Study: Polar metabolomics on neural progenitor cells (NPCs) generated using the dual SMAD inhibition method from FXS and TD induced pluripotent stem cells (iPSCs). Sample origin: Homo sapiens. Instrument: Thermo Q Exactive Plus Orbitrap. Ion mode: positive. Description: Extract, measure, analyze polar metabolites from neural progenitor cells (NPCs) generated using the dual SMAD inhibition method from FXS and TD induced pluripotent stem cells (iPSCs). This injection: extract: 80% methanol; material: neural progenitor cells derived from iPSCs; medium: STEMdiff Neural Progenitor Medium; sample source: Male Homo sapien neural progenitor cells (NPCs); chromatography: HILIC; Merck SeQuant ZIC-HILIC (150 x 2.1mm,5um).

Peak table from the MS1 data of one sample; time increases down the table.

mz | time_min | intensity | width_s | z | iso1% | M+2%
98.023 | 4.38 | 1.5e5 | 17 | - | - | -
72.045 | 4.38 | 1.0e5 | 57 | - | - | -
238.107 | 4.38 | 9.8e4 | 17 | - | - | -
677.296 | 4.38 | 7.6e4 | 17 | - | - | -
190.050 | 4.38 | 6.1e4 | 7 | - | - | -
298.095 | 4.38 | 5.7e4 | 11 | - | - | -
137.059 | 4.38 | 5.6e4 | 14 | - | - | -
176.038 | 4.40 | 3.8e5 | 17 | - | - | -
323.095 | 4.40 | 1.6e5 | 20 | - | - | -
357.170 | 4.40 | 1.3e5 | 16 | - | - | -
185.100 | 4.40 | 1.2e5 | 16 | - | - | -
145.134 | 4.40 | 1.1e5 | 176 | - | - | -
221.714 | 4.40 | 1.0e5 | 17 | - | - | -
160.097 | 4.40 | 9.8e4 | 46 | - | - | -
533.443 | 4.40 | 9.5e4 | 124 | - | - | -
218.539 | 4.40 | 9.4e4 | 17 | - | - | -
198.112 | 4.40 | 8.5e4 | 9 | - | - | -
228.103 | 4.40 | 6.6e4 | 14 | - | - | -
194.154 | 4.40 | 4.8e4 | 18 | - | - | -
245.118 | 4.42 | 2.1e5 | 17 | - | - | -
244.103 | 4.42 | 1.4e5 | 11 | - | - | -
134.118 | 4.42 | 1.3e5 | 21 | - | - | -
461.210 | 4.42 | 1.0e5 | 13 | - | - | -
485.191 | 4.42 | 8.3e4 | 11 | - | - | -
488.188 | 4.42 | 8.0e4 | 18 | - | - | -
116.034 | 4.42 | 7.0e4 | 14 | - | - | -
177.113 | 4.42 | 6.7e4 | 24 | - | - | -
550.629 | 4.42 | 6.3e4 | 16 | - | - | -
368.153 | 4.42 | 5.8e4 | 11 | - | - | -
305.124 | 4.42 | 5.5e4 | 13 | - | - | -
129.055 | 4.42 | 5.2e4 | 20 | - | - | -
251.070 | 4.45 | 2.2e5 | 20 | - | - | -
265.176 | 4.45 | 9.7e4 | 11 | - | - | -
192.102 | 4.45 | 8.3e4 | 16 | - | - | -
271.319 | 4.45 | 8.3e4 | 59 | - | - | -
227.085 | 4.45 | 7.6e4 | 16 | - | - | -
205.086 | 4.45 | 6.3e4 | 70 | - | - | -
283.114 | 4.45 | 6.1e4 | 14 | - | - | -
267.159 | 4.45 | 5.7e4 | 16 | - | - | -
408.273 | 4.45 | 5.2e4 | 51 | - | - | -
83.049 | 4.45 | 5.1e4 | 11 | - | - | -
369.149 | 4.47 | 2.0e5 | 17 | - | - | -
220.224 | 4.47 | 9.1e4 | 16 | - | - | -
220.015 | 4.47 | 6.8e4 | 11 | - | - | -
228.123 | 4.47 | 6.3e4 | 24 | - | - | -
269.211 | 4.47 | 5.8e4 | 63 | - | - | -
280.055 | 4.47 | 5.7e4 | 7 | - | - | -
220.133 | 4.49 | 3.7e5 | 27 | - | - | -
221.115 | 4.49 | 3.4e5 | 21 | - | - | -
264.082 | 4.49 | 3.0e5 | 17 | - | - | -
220.151 | 4.49 | 2.4e5 | 14 | - | - | -
346.073 | 4.49 | 2.2e5 | 18 | - | - | -
204.123 | 4.49 | 1.2e5 | 28 | - | - | -
174.112 | 4.49 | 1.0e5 | 23 | - | - | -
146.118 | 4.49 | 9.7e4 | 29 | - | - | -
220.222 | 4.49 | 8.3e4 | 16 | - | - | -
116.062 | 4.49 | 7.1e4 | 66 | - | - | -
150.055 | 4.49 | 4.1e4 | 10 | - | - | -
247.117 | 4.52 | 9.6e4 | 14 | - | - | -
152.057 | 4.52 | 7.5e4 | 21 | - | - | -
485.236 | 4.52 | 6.3e4 | 14 | - | - | -
178.097 | 4.52 | 6.3e4 | 9 | - | - | -
186.113 | 4.52 | 6.2e4 | 11 | - | - | -
305.157 | 4.52 | 6.2e4 | 18 | - | - | -
186.076 | 4.52 | 5.9e4 | 11 | - | - | -
81.070 | 4.52 | 5.2e4 | 9 | - | - | -
227.125 | 4.52 | 4.5e4 | 16 | - | - | -
291.049 | 4.54 | 1.6e5 | 23 | - | - | -
220.084 | 4.54 | 1.2e5 | 11 | - | - | -
182.056 | 4.54 | 9.1e4 | 11 | - | - | -
232.076 | 4.54 | 8.4e4 | 7 | - | - | -
118.069 | 4.54 | 7.2e4 | 73 | - | - | -
253.093 | 4.54 | 6.9e4 | 16 | - | - | -
127.050 | 4.54 | 6.2e4 | 57 | - | - | -
285.094 | 4.54 | 6.2e4 | 56 | - | - | -
286.237 | 4.54 | 6.1e4 | 58 | - | - | -
256.263 | 4.54 | 5.9e4 | 36 | - | - | -
199.176 | 4.54 | 5.0e4 | 9 | - | - | -
173.165 | 4.54 | 4.6e4 | 9 | - | - | -
166.072 | 4.57 | 4.4e5 | 20 | - | - | -
275.075 | 4.57 | 3.8e5 | 19 | - | - | -
178.053 | 4.57 | 2.3e5 | 23 | - | - | -
335.174 | 4.57 | 1.2e5 | 11 | - | - | -
153.077 | 4.57 | 8.6e4 | 166 | - | - | -
161.082 | 4.57 | 6.8e4 | 19 | - | - | -
153.066 | 4.57 | 5.1e4 | 7 | - | - | -
199.108 | 4.57 | 4.9e4 | 19 | - | - | -
115.063 | 4.57 | 3.9e4 | 9 | - | - | -
146.980 | 4.59 | 4.4e5 | 9 | - | - | -
267.077 | 4.59 | 1.1e5 | 20 | - | - | -
141.102 | 4.59 | 5.4e4 | 16 | - | - | -
167.118 | 4.59 | 5.3e4 | 13 | - | - | -
237.090 | 4.66 | 2.5e5 | 17 | - | - | -
176.029 | 4.66 | 1.5e5 | 14 | - | - | -
258.170 | 4.66 | 8.2e4 | 14 | - | - | -
276.126 | 4.68 | 1.1e5 | 27 | - | - | -
200.092 | 4.68 | 8.9e4 | 20 | - | - | -
139.050 | 4.68 | 8.5e4 | 57 | - | - | -
209.154 | 4.68 | 6.0e4 | 14 | - | - | -
680.480 | 4.68 | 4.6e4 | 20 | - | - | -
252.159 | 4.68 | 3.9e4 | 16 | - | - | -
124.112 | 4.68 | 3.9e4 | 7 | - | - | -
155.154 | 4.71 | 3.0e5 | 7 | - | - | -
149.082 | 4.71 | 1.9e5 | 57 | - | - | -
215.139 | 4.71 | 1.7e5 | 27 | - | - | -
138.055 | 4.71 | 1.1e5 | 34 | - | - | -
182.081 | 4.71 | 1.1e5 | 10 | - | - | -
192.087 | 4.71 | 1.0e5 | 11 | - | - | -
123.092 | 4.71 | 9.5e4 | 40 | - | - | -
157.097 | 4.71 | 8.7e4 | 174 | - | - | -
154.086 | 4.71 | 7.8e4 | 66 | - | - | -
96.056 | 4.71 | 7.4e4 | 64 | - | - | -
176.143 | 4.71 | 7.1e4 | 68 | - | - | -
192.102 | 4.71 | 6.9e4 | 43 | - | - | -
176.093 | 4.71 | 6.9e4 | 76 | - | - | -
217.118 | 4.71 | 6.8e4 | 24 | - | - | -
189.113 | 4.71 | 5.4e4 | 7 | - | - | -
146.081 | 4.73 | 2.5e5 | 183 | - | - | -
71.074 | 4.73 | 7.7e4 | 11 | - | - | -
198.113 | 4.73 | 6.5e4 | 19 | - | - | -
236.149 | 4.73 | 3.9e4 | 9 | - | - | -
78.956 | 4.73 | 3.8e4 | 13 | - | - | -
166.078 | 4.76 | 3.3e5 | 10 | - | - | -
298.114 | 4.76 | 1.9e5 | 17 | - | - | -
120.076 | 4.76 | 1.7e5 | 16 | - | - | -
261.121 | 4.76 | 1.0e5 | 53 | - | - | -
173.165 | 4.76 | 6.4e4 | 13 | - | - | -
271.319 | 4.76 | 5.7e4 | 24 | - | - | -
107.071 | 4.76 | 4.5e4 | 31 | - | - | -
131.049 | 4.78 | 5.1e5 | 14 | - | - | -
86.061 | 4.78 | 4.7e5 | 57 | - | - | -
387.194 | 4.78 | 2.5e5 | 10 | - | - | -
328.139 | 4.78 | 1.7e5 | 19 | - | - | -
226.024 | 4.78 | 1.2e5 | 17 | - | - | -
387.271 | 4.78 | 9.1e4 | 19 | - | - | -
121.065 | 4.78 | 7.4e4 | 20 | - | - | -
404.218 | 4.78 | 6.9e4 | 13 | - | - | -
187.108 | 4.78 | 6.1e4 | 43 | - | - | -
102.047 | 4.78 | 5.8e4 | 9 | - | - | -
245.149 | 4.78 | 5.7e4 | 51 | - | - | -
167.132 | 4.78 | 5.5e4 | 9 | - | - | -
421.138 | 4.78 | 5.3e4 | 11 | - | - | -
361.365 | 4.78 | 4.4e4 | 10 | - | - | -
107.049 | 4.80 | 5.5e5 | 23 | 1 | 9 | -
241.155 | 4.80 | 3.9e5 | 24 | 1 | 16 | -
190.086 | 4.80 | 3.4e5 | 13 | - | - | -
207.113 | 4.80 | 2.6e5 | 11 | - | - | -
167.084 | 4.80 | 2.0e5 | 14 | - | - | -
193.095 | 4.80 | 1.9e5 | 26 | - | - | -
397.111 | 4.80 | 1.6e5 | 14 | - | - | -
174.076 | 4.80 | 1.3e5 | 19 | - | - | -
148.097 | 4.80 | 8.8e4 | 30 | - | - | -
278.211 | 4.80 | 8.7e4 | 169 | - | - | -
350.121 | 4.80 | 8.4e4 | 17 | - | - | -
332.129 | 4.80 | 7.9e4 | 16 | - | - | -
102.067 | 4.80 | 7.5e4 | 70 | - | - | -
167.107 | 4.80 | 7.5e4 | 166 | - | - | -
191.093 | 4.80 | 6.2e4 | 58 | - | - | -
165.050 | 4.80 | 5.6e4 | 7 | - | - | -
149.060 | 4.83 | 5.6e5 | 17 | - | - | -
114.055 | 4.83 | 5.2e5 | 11 | - | - | -
90.055 | 4.83 | 5.1e5 | 11 | - | - | -
91.055 | 4.83 | 3.2e5 | 20 | - | - | -
156.065 | 4.83 | 2.6e5 | 20 | - | - | -
244.063 | 4.83 | 1.2e5 | 14 | - | - | -
201.123 | 4.83 | 1.1e5 | 43 | - | - | -
144.138 | 4.83 | 1.1e5 | 49 | - | - | -
105.070 | 4.83 | 1.1e5 | 16 | - | - | -
88.048 | 4.83 | 9.1e4 | 177 | - | - | -
73.085 | 4.83 | 8.0e4 | 53 | - | - | -
101.035 | 4.83 | 7.7e4 | 36 | - | - | -
153.102 | 4.83 | 7.4e4 | 54 | - | - | -
128.144 | 4.83 | 7.0e4 | 47 | - | - | -
212.104 | 4.83 | 6.9e4 | 33 | - | - | -
255.145 | 4.83 | 6.5e4 | 21 | - | - | -
194.154 | 4.83 | 4.4e4 | 11 | - | - | -
166.079 | 4.85 | 3.0e5 | 14 | - | - | -
180.138 | 4.85 | 1.2e5 | 96 | - | - | -
166.098 | 4.85 | 1.1e5 | 41 | - | - | -
243.185 | 4.85 | 9.0e4 | 6 | - | - | -
177.113 | 4.85 | 8.9e4 | 31 | - | - | -
209.069 | 4.85 | 8.7e4 | 23 | - | - | -
212.164 | 4.85 | 8.4e4 | 50 | - | - | -
168.066 | 4.85 | 6.3e4 | 36 | - | - | -
188.107 | 4.85 | 5.8e4 | 6 | - | - | -
170.129 | 4.85 | 5.3e4 | 14 | - | - | -
232.169 | 4.85 | 4.8e4 | 10 | - | - | -
175.108 | 4.85 | 4.6e4 | 20 | - | - | -
346.161 | 4.85 | 4.1e4 | 7 | - | - | -
250.051 | 4.87 | 3.7e5 | 44 | - | - | -
229.155 | 4.87 | 1.4e5 | 20 | - | - | -
121.078 | 4.87 | 1.2e5 | 11 | - | - | -
200.201 | 4.87 | 7.0e4 | 156 | - | - | -
365.207 | 4.87 | 6.8e4 | 44 | - | - | -
302.171 | 4.87 | 4.8e4 | 21 | - | - | -
88.113 | 4.90 | 3.4e5 | 64 | - | - | -
172.116 | 4.90 | 2.9e5 | 197 | - | - | -
161.111 | 4.90 | 8.4e4 | 169 | - | - | -
560.471 | 4.90 | 7.3e4 | 61 | - | - | -
208.064 | 4.90 | 7.2e4 | 16 | - | - | -
329.182 | 4.90 | 5.0e4 | 21 | - | - | -
250.043 | 4.92 | 1.3e5 | 20 | - | - | -
269.074 | 4.92 | 6.6e4 | 16 | - | - | -
330.060 | 4.92 | 5.7e4 | 14 | - | - | -
142.159 | 4.95 | 9.8e4 | 27 | - | - | -
152.038 | 4.95 | 4.2e4 | 11 | - | - | -
273.189 | 4.95 | 3.4e4 | 20 | - | - | -
189.073 | 4.97 | 2.1e5 | 13 | - | - | -
276.144 | 4.97 | 1.8e5 | 21 | - | - | -
316.137 | 4.97 | 1.1e5 | 21 | - | - | -
338.341 | 4.97 | 6.6e4 | 49 | - | - | -
344.088 | 4.97 | 6.5e4 | 14 | - | - | -
351.163 | 4.97 | 6.1e4 | 14 | - | - | -
382.877 | 4.97 | 6.1e4 | 23 | - | - | -
290.134 | 4.97 | 5.5e4 | 11 | - | - | -
680.480 | 4.97 | 4.9e4 | 13 | - | - | -
171.157 | 4.97 | 4.6e4 | 21 | - | - | -
139.098 | 4.99 | 3.4e5 | 14 | - | - | -
144.066 | 4.99 | 2.5e5 | 24 | - | - | -
141.066 | 4.99 | 1.1e5 | 170 | - | - | -
322.107 | 4.99 | 1.0e5 | 17 | - | - | -
190.050 | 4.99 | 6.4e4 | 50 | - | - | -
141.102 | 4.99 | 6.0e4 | 29 | - | - | -
70.066 | 4.99 | 5.2e4 | 14 | - | - | -
168.113 | 4.99 | 4.6e4 | 7 | - | - | -
168.102 | 4.99 | 4.2e4 | 13 | - | - | -
122.007 | 4.99 | 4.1e4 | 14 | - | - | -
153.091 | 4.99 | 4.0e4 | 17 | - | - | -
135.067 | 5.02 | 7.8e4 | 30 | - | - | -
142.948 | 5.02 | 6.8e4 | 26 | - | - | -
322.910 | 5.02 | 5.8e4 | 20 | - | - | -
236.149 | 5.02 | 5.7e4 | 26 | - | - | -
133.097 | 5.02 | 5.7e4 | 40 | - | - | -
253.122 | 5.02 | 5.4e4 | 13 | - | - | -
174.149 | 5.02 | 5.0e4 | 16 | - | - | -
112.095 | 5.02 | 4.2e4 | 11 | - | - | -
213.123 | 5.04 | 2.3e5 | 34 | - | - | -
250.080 | 5.04 | 2.2e5 | 16 | - | - | -
105.074 | 5.04 | 7.2e4 | 60 | - | - | -
95.024 | 5.04 | 5.2e4 | 11 | - | - | -
120.056 | 5.04 | 4.8e4 | 27 | - | - | -
143.040 | 5.04 | 4.5e4 | 23 | - | - | -
122.097 | 5.04 | 4.2e4 | 9 | - | - | -
204.123 | 5.04 | 3.7e4 | 13 | - | - | -
455.188 | 5.07 | 3.4e5 | 11 | 1 | 20 | -
120.066 | 5.07 | 2.1e5 | 20 | - | - | -
113.048 | 5.07 | 1.1e5 | 16 | - | - | -
293.170 | 5.07 | 7.0e4 | 13 | - | - | -
158.165 | 5.07 | 5.4e4 | 40 | - | - | -
155.107 | 5.07 | 5.2e4 | 39 | - | - | -
172.146 | 5.07 | 3.9e4 | 10 | - | - | -
128.954 | 5.09 | 4.8e5 | 27 | - | - | -
144.927 | 5.09 | 1.5e5 | 33 | - | - | -
201.052 | 5.09 | 1.3e5 | 14 | - | - | -
206.040 | 5.09 | 8.2e4 | 14 | - | - | -
98.985 | 5.09 | 7.2e4 | 14 | - | - | -
140.071 | 5.09 | 4.3e4 | 13 | - | - | -
199.170 | 5.09 | 3.7e4 | 10 | - | - | -
141.051 | 5.11 | 8.4e4 | 47 | - | - | -
266.054 | 5.11 | 8.0e4 | 20 | - | - | -
223.034 | 5.11 | 6.2e4 | 13 | - | - | -
173.082 | 5.11 | 4.1e4 | 14 | - | - | -
164.067 | 5.14 | 3.2e5 | 80 | - | - | -
164.038 | 5.14 | 2.8e5 | 16 | - | - | -
146.027 | 5.14 | 2.8e5 | 13 | - | - | -
97.992 | 5.14 | 7.8e4 | 66 | - | - | -
218.936 | 5.14 | 5.8e4 | 10 | - | - | -
129.102 | 5.16 | 4.6e5 | 19 | - | - | -
284.197 | 5.16 | 1.7e5 | 41 | - | - | -
203.103 | 5.16 | 1.3e5 | 19 | - | - | -
253.085 | 5.16 | 1.2e5 | 19 | - | - | -
100.022 | 5.16 | 1.2e5 | 13 | - | - | -
125.038 | 5.16 | 7.5e4 | 64 | - | - | -
94.046 | 5.16 | 6.0e4 | 33 | - | - | -
326.182 | 5.16 | 5.1e4 | 20 | - | - | -
277.180 | 5.16 | 4.9e4 | 6 | - | - | -
256.263 | 5.16 | 4.8e4 | 10 | - | - | -
184.181 | 5.16 | 3.7e4 | 10 | - | - | -
407.269 | 5.18 | 1.7e5 | 67 | - | - | -
339.264 | 5.18 | 9.6e4 | 47 | - | - | -
258.108 | 5.18 | 8.8e4 | 11 | - | - | -
260.124 | 5.18 | 5.3e4 | 10 | - | - | -
217.118 | 5.18 | 5.3e4 | 14 | - | - | -
316.954 | 5.18 | 4.3e4 | 10 | - | - | -
75.100 | 5.21 | 1.9e5 | 157 | - | - | -
262.165 | 5.21 | 1.9e5 | 19 | - | - | -
132.091 | 5.21 | 8.0e4 | 9 | - | - | -
308.091 | 5.21 | 6.5e4 | 49 | - | - | -
664.457 | 5.21 | 4.0e4 | 11 | - | - | -
200.176 | 5.23 | 1.6e5 | 14 | - | - | -
132.121 | 5.23 | 9.7e4 | 9 | - | - | -
222.079 | 5.23 | 7.2e4 | 13 | - | - | -
186.076 | 5.23 | 6.5e4 | 26 | - | - | -
399.236 | 5.23 | 5.0e4 | 19 | - | - | -
203.223 | 5.23 | 4.5e4 | 9 | - | - | -
176.066 | 5.26 | 4.7e5 | 11 | - | - | -
122.081 | 5.26 | 3.8e5 | 61 | - | - | -
129.139 | 5.26 | 2.7e5 | 39 | - | - | -
210.079 | 5.26 | 1.1e5 | 13 | - | - | -
279.101 | 5.26 | 1.1e5 | 171 | - | - | -
221.092 | 5.26 | 9.1e4 | 10 | - | - | -
212.106 | 5.26 | 7.5e4 | 24 | - | - | -
112.076 | 5.26 | 6.9e4 | 56 | - | - | -
175.119 | 5.26 | 6.2e4 | 41 | - | - | -
112.095 | 5.26 | 5.8e4 | 10 | - | - | -
267.159 | 5.26 | 5.7e4 | 16 | - | - | -
211.096 | 5.26 | 4.9e4 | 14 | - | - | -
121.076 | 5.26 | 4.7e4 | 14 | - | - | -
762.592 | 5.26 | 4.6e4 | 17 | - | - | -
89.108 | 5.28 | 4.5e5 | 56 | - | - | -
146.165 | 5.28 | 3.2e5 | 53 | - | - | -
173.129 | 5.28 | 2.7e5 | 14 | - | - | -
216.058 | 5.28 | 1.6e5 | 10 | - | - | -
193.064 | 5.28 | 1.1e5 | 19 | - | - | -
329.142 | 5.28 | 9.5e4 | 7 | - | - | -
370.233 | 5.28 | 9.3e4 | 11 | - | - | -
353.209 | 5.28 | 7.3e4 | 17 | - | - | -
87.094 | 5.28 | 6.7e4 | 9 | - | - | -
228.196 | 5.28 | 6.0e4 | 46 | - | - | -
164.115 | 5.28 | 5.8e4 | 44 | - | - | -
167.118 | 5.28 | 5.4e4 | 11 | - | - | -
186.008 | 5.28 | 5.4e4 | 30 | - | - | -
168.113 | 5.28 | 4.5e4 | 9 | - | - | -
190.107 | 5.30 | 2.8e5 | 78 | - | - | -
158.081 | 5.30 | 2.4e5 | 14 | - | - | -
217.104 | 5.30 | 1.2e5 | 9 | - | - | -
155.118 | 5.30 | 1.1e5 | 14 | - | - | -
208.100 | 5.30 | 1.1e5 | 17 | - | - | -
185.128 | 5.30 | 1.0e5 | 17 | - | - | -
236.124 | 5.30 | 1.0e5 | 13 | - | - | -
120.102 | 5.30 | 9.7e4 | 11 | - | - | -
127.123 | 5.30 | 8.5e4 | 17 | - | - | -
326.192 | 5.30 | 8.4e4 | 9 | - | - | -
235.090 | 5.30 | 8.2e4 | 13 | - | - | -
112.112 | 5.30 | 8.2e4 | 14 | - | - | -
416.373 | 5.30 | 7.9e4 | 53 | - | - | -
212.085 | 5.30 | 7.4e4 | 26 | - | - | -
253.129 | 5.30 | 6.6e4 | 17 | - | - | -
161.082 | 5.30 | 6.5e4 | 31 | - | - | -
493.306 | 5.30 | 6.1e4 | 7 | - | - | -
428.275 | 5.30 | 6.0e4 | 43 | - | - | -
400.887 | 5.30 | 5.8e4 | 41 | - | - | -
81.070 | 5.30 | 3.8e4 | 19 | - | - | -
224.112 | 5.30 | 3.7e4 | 9 | - | - | -
132.106 | 5.33 | 2.5e5 | 10 | - | - | -
132.095 | 5.33 | 1.1e5 | 10 | - | - | -
149.071 | 5.33 | 8.8e4 | 63 | - | - | -
210.197 | 5.33 | 5.8e4 | 30 | - | - | -
241.079 | 5.35 | 5.1e5 | 9 | - | - | -
194.085 | 5.35 | 2.4e5 | 21 | - | - | -
178.035 | 5.35 | 8.9e4 | 154 | - | - | -
318.113 | 5.37 | 4.5e5 | 14 | - | - | -
279.059 | 5.37 | 3.2e5 | 8 | - | - | -
278.065 | 5.37 | 3.1e5 | 10 | - | - | -
521.169 | 5.37 | 2.8e5 | 6 | - | - | -
268.104 | 5.37 | 2.1e5 | 10 | - | - | -
302.114 | 5.40 | 5.1e5 | 7 | - | - | -
263.084 | 5.40 | 4.3e5 | 11 | - | - | -
328.210 | 5.40 | 2.7e5 | 8 | - | - | -
91.030 | 5.40 | 1.4e5 | 181 | - | - | -
76.076 | 5.40 | 1.2e5 | 9 | - | - | -
74.061 | 5.42 | 5.1e5 | 10 | - | - | -
184.060 | 5.42 | 3.6e5 | 10 | - | - | -
172.170 | 5.42 | 1.2e5 | 70 | - | - | -
81.920 | 5.45 | 2.1e5 | 7 | - | - | -
488.189 | 5.45 | 1.8e5 | 6 | - | - | -
400.175 | 5.49 | 3.4e5 | 11 | - | - | -
115.123 | 5.52 | 3.4e5 | 46 | - | - | -
227.114 | 5.52 | 3.2e5 | 14 | - | - | -
85.029 | 5.52 | 2.8e5 | 10 | - | - | -
436.186 | 5.52 | 2.2e5 | 13 | - | - | -
79.477 | 5.54 | 4.7e5 | 8 | - | - | -
130.086 | 5.54 | 3.8e5 | 17 | - | - | -
81.976 | 5.54 | 2.6e5 | 7 | - | - | -
70.065 | 5.54 | 2.5e5 | 15 | - | - | -
242.098 | 5.56 | 5.2e5 | 17 | - | - | -
221.095 | 5.56 | 4.8e5 | 14 | - | - | -
147.113 | 5.56 | 4.0e5 | 315 | - | - | -
74.060 | 5.56 | 3.8e5 | 8 | - | - | -
137.046 | 5.56 | 3.5e5 | 21 | - | - | -
472.176 | 5.56 | 2.3e5 | 18 | - | - | -
481.195 | 5.59 | 3.5e5 | 20 | - | - | -
451.198 | 5.61 | 3.2e5 | 24 | - | - | -
956.402 | 5.61 | 2.8e5 | 11 | - | - | -
297.159 | 5.66 | 5.1e5 | 11 | - | - | -
240.006 | 5.68 | 3.3e5 | 20 | - | - | -
311.174 | 5.68 | 3.1e5 | 6 | - | - | -
89.071 | 5.68 | 2.2e5 | 10 | - | - | -
95.061 | 5.70 | 5.6e5 | 70 | - | - | -
726.287 | 5.70 | 5.3e5 | 11 | - | - | -
516.163 | 5.70 | 2.7e5 | 14 | - | - | -
734.275 | 5.70 | 1.9e5 | 7 | - | - | -
148.076 | 5.70 | 1.7e5 | 11 | - | - | -
172.169 | 5.70 | 1.7e5 | 8 | - | - | -
178.123 | 5.73 | 3.8e5 | 40 | - | - | -
488.189 | 5.73 | 2.6e5 | 8 | - | - | -
607.238 | 5.75 | 4.3e5 | 10 | - | - | -
608.238 | 5.75 | 2.8e5 | 8 | - | - | -
311.164 | 5.75 | 2.2e5 | 50 | - | - | -
120.081 | 5.75 | 2.1e5 | 37 | - | - | -
